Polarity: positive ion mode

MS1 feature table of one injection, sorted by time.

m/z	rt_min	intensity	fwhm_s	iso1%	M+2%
660.635	17.51	3.9e1	4	-	-
538.533	17.51	3.3e1	7	-	-
641.601	17.51	2.9e1	5	-	-
226.956	17.51	2.6e1	6	-	-
611.639	17.51	2.5e1	4	-	-
568.589	17.52	4.0e1	6	-	-
554.578	17.52	3.2e1	10	-	-
493.457	17.52	1.3e1	2	-	-
419.334	17.52	9.1e0	4	-	-
596.618	17.53	3.9e1	4	-	-
603.574	17.53	3.3e1	6	-	-
686.645	17.53	3.0e1	6	-	-
561.512	17.53	2.3e1	6	-	-
726.689	17.53	2.0e1	5	-	-
170.094	17.53	1.0e1	4	-	-
331.213	17.53	8.1e0	4	-	-
565.562	17.54	2.7e1	4	-	-
503.436	17.54	1.2e1	4	-	-
492.452	17.54	9.1e0	4	-	-
273.178	17.55	2.9e1	6	-	-
533.489	17.55	1.4e1	4	-	-
182.192	17.55	3.8e1	9	-	-
590.574	17.55	3.3e1	3	-	-
687.668	17.55	2.3e1	9	-	-
747.700	17.55	1.8e1	4	-	-
517.454	17.55	1.3e1	5	-	-
501.402	17.55	8.2e0	4	-	-
642.598	17.56	2.6e1	3	-	-
413.274	17.56	2.3e1	3	-	-
551.525	17.56	2.2e1	4	-	-
692.720	17.57	2.8e1	6	-	-
584.610	17.57	2.2e1	7	-	-
550.545	17.59	3.3e1	5	-	-
128.146	17.59	2.8e1	3	-	-
598.641	17.59	2.0e1	7	-	-
326.890	17.59	1.7e1	6	-	-
170.098	17.59	1.7e1	3	-	-
653.578	17.59	1.6e1	6	-	-
583.511	17.59	1.3e1	4	-	-
568.580	17.60	3.8e1	2	-	-
595.592	17.60	3.4e1	5	-	-
129.990	17.60	3.3e1	9	-	-
603.561	17.60	2.7e1	3	-	-
677.671	17.60	2.7e1	2	-	-
637.855	17.60	1.1e1	3	-	-
645.612	17.61	3.3e1	10	-	-
562.542	17.61	3.0e1	7	-	-
722.720	17.61	2.4e1	2	-	-
623.634	17.61	3.2e1	7	-	-
520.493	17.61	2.1e1	5	-	-
544.479	17.61	9.1e0	5	-	-
145.987	17.62	3.1e1	4	-	-
588.554	17.62	2.9e1	6	-	-
530.849	17.62	2.6e1	5	-	-
1006.778	17.62	1.5e1	6	-	-
399.313	17.62	1.3e1	5	-	-
906.845	17.62	1.1e1	3	-	-
590.565	17.63	4.0e1	4	-	-
580.570	17.63	3.9e1	4	-	-
632.621	17.63	3.9e1	3	-	-
668.624	17.63	3.3e1	5	-	-
629.588	17.63	3.1e1	7	-	-
838.832	17.63	2.3e1	5	-	-
689.622	17.63	2.0e1	7	-	-
711.679	17.64	2.7e1	5	-	-
537.926	17.64	1.7e1	8	-	-
877.845	17.64	1.5e1	3	-	-
528.562	17.64	1.3e1	5	-	-
660.642	17.65	3.8e1	3	-	-
643.577	17.65	3.3e1	4	-	-
469.935	17.65	3.2e1	4	-	-
702.884	17.65	3.0e1	6	-	-
684.636	17.65	2.6e1	4	-	-
766.766	17.65	1.8e1	4	-	-
518.460	17.65	1.2e1	6	-	-
604.568	17.66	3.9e1	6	-	-
615.571	17.66	3.1e1	5	-	-
605.906	17.66	2.2e1	4	-	-
535.498	17.66	2.0e1	8	-	-
586.535	17.66	1.9e1	4	-	-
496.501	17.66	1.8e1	7	-	-
634.885	17.66	4.0e1	4	-	-
585.518	17.66	2.1e1	5	-	-
145.983	17.66	1.6e1	5	-	-
977.782	17.66	1.4e1	5	-	-
614.576	17.67	3.2e1	10	-	-
802.799	17.67	2.8e1	3	-	-
656.616	17.67	2.7e1	4	-	-
171.182	17.67	1.7e1	2	-	-
532.505	17.67	1.4e1	4	-	-
609.474	17.68	4.1e1	5	-	-
644.605	17.68	3.9e1	5	-	-
616.581	17.68	3.7e1	4	-	-
582.588	17.68	3.6e1	4	-	-
129.994	17.68	2.8e1	7	-	-
537.918	17.68	2.0e1	8	-	-
542.578	17.68	1.8e1	4	-	-
741.881	17.68	1.6e1	4	-	-
544.488	17.68	1.2e1	3	-	-
510.514	17.69	2.1e1	6	-	-
582.602	17.70	4.0e1	12	-	-
600.543	17.70	3.6e1	7	-	-
652.672	17.70	3.5e1	8	-	-
643.596	17.70	3.2e1	4	-	-
129.989	17.70	2.4e1	7	-	-
663.641	17.71	3.7e1	4	-	-
562.533	17.71	3.6e1	7	-	-
718.704	17.72	3.4e1	4	-	-
560.530	17.72	3.2e1	7	-	-
556.591	17.72	1.7e1	2	-	-
406.346	17.72	1.7e1	4	-	-
215.131	17.72	1.7e1	9	-	-
713.659	17.72	1.6e1	3	-	-
543.473	17.72	1.3e1	5	-	-
725.681	17.72	9.4e0	4	-	-
758.711	17.72	1.5e1	4	-	-
170.102	17.72	1.4e1	3	-	-
553.554	17.73	3.4e1	3	-	-
538.527	17.73	3.1e1	8	-	-
537.520	17.73	2.6e1	10	-	-
401.945	17.73	1.8e1	5	-	-
523.502	17.73	1.7e1	5	-	-
102.131	17.73	1.5e1	5	-	-
741.710	17.73	1.0e1	4	-	-
577.546	17.74	3.8e1	15	-	-
581.581	17.74	3.7e1	6	-	-
615.562	17.74	3.6e1	6	-	-
676.660	17.74	3.4e1	4	-	-
551.536	17.74	3.2e1	5	-	-
512.532	17.74	1.9e1	5	-	-
605.582	17.75	3.9e1	5	-	-
576.553	17.75	3.9e1	4	-	-
678.660	17.75	3.7e1	7	-	-
607.602	17.75	3.6e1	3	-	-
702.684	17.75	3.5e1	11	-	-
567.564	17.75	2.8e1	3	-	-
714.673	17.75	2.0e1	6	-	-
130.087	17.75	1.0e1	6	-	-
554.571	17.76	3.7e1	6	-	-
573.524	17.76	2.3e1	5	-	-
326.883	17.76	1.8e1	6	-	-
603.572	17.77	3.9e1	8	-	-
631.593	17.77	3.8e1	8	-	-
589.539	17.77	3.8e1	8	-	-
575.537	17.77	3.2e1	2	-	-
712.657	17.77	2.9e1	5	-	-
546.509	17.77	2.2e1	3	-	-
217.110	17.77	2.0e1	4	-	-
502.439	17.77	8.1e0	5	-	-
627.567	17.77	2.5e1	3	-	-
147.935	17.77	9.9e0	6	-	-
637.650	17.78	3.2e1	5	-	-
520.489	17.78	1.7e1	6	-	-
549.520	17.79	2.9e1	3	-	-
654.644	17.81	3.3e1	4	-	-
100.114	17.82	2.4e1	2	-	-
566.719	17.83	3.5e1	2	-	-
129.954	17.84	1.6e1	3	-	-
110.521	17.85	2.7e1	3	-	-
114.971	17.86	3.8e1	3	-	-
286.891	17.86	3.2e1	2	-	-
446.724	17.87	2.5e1	5	-	-
217.868	17.87	2.2e1	3	-	-
148.475	17.87	6.1e0	4	-	-
546.652	17.88	1.9e1	3	-	-
153.002	17.88	1.8e1	3	-	-
133.931	17.88	4.0e1	3	-	-
108.023	17.88	5.5e0	4	-	-
294.867	17.89	2.7e1	3	-	-
434.709	17.89	1.7e1	6	-	-
492.733	17.89	1.7e1	3	-	-
508.717	17.89	1.6e1	3	-	-
180.967	17.89	1.1e1	4	-	-
320.882	17.90	2.2e1	3	-	-
110.525	17.91	3.4e1	3	-	-
420.793	17.92	2.8e1	5	-	-
300.914	17.94	2.6e1	4	-	-
375.806	17.94	1.5e1	8	-	-
108.969	17.94	1.4e1	4	-	-
305.909	17.94	1.0e1	5	-	-
196.001	17.94	7.1e0	6	-	-
512.828	17.95	3.9e1	4	-	-
143.960	17.95	3.6e1	5	-	-
137.992	17.95	2.7e1	7	-	-
187.969	17.95	2.0e1	4	-	-
239.894	17.95	1.8e1	5	-	-
125.470	17.95	1.3e1	7	-	-
512.837	17.96	3.4e1	10	-	-
124.962	17.96	1.6e1	2	-	-
364.838	17.96	8.6e0	4	-	-
134.485	17.97	8.1e0	3	-	-
260.881	17.98	3.7e1	3	-	-
145.933	17.98	3.4e1	5	-	-
278.900	17.98	1.1e1	4	-	-
294.858	17.98	1.0e1	4	-	-
464.741	17.98	6.1e0	4	-	-
508.731	17.99	6.1e0	4	-	-
256.895	17.99	2.8e1	9	-	-
138.995	17.99	2.4e1	3	-	-
127.459	17.99	1.7e1	3	-	-
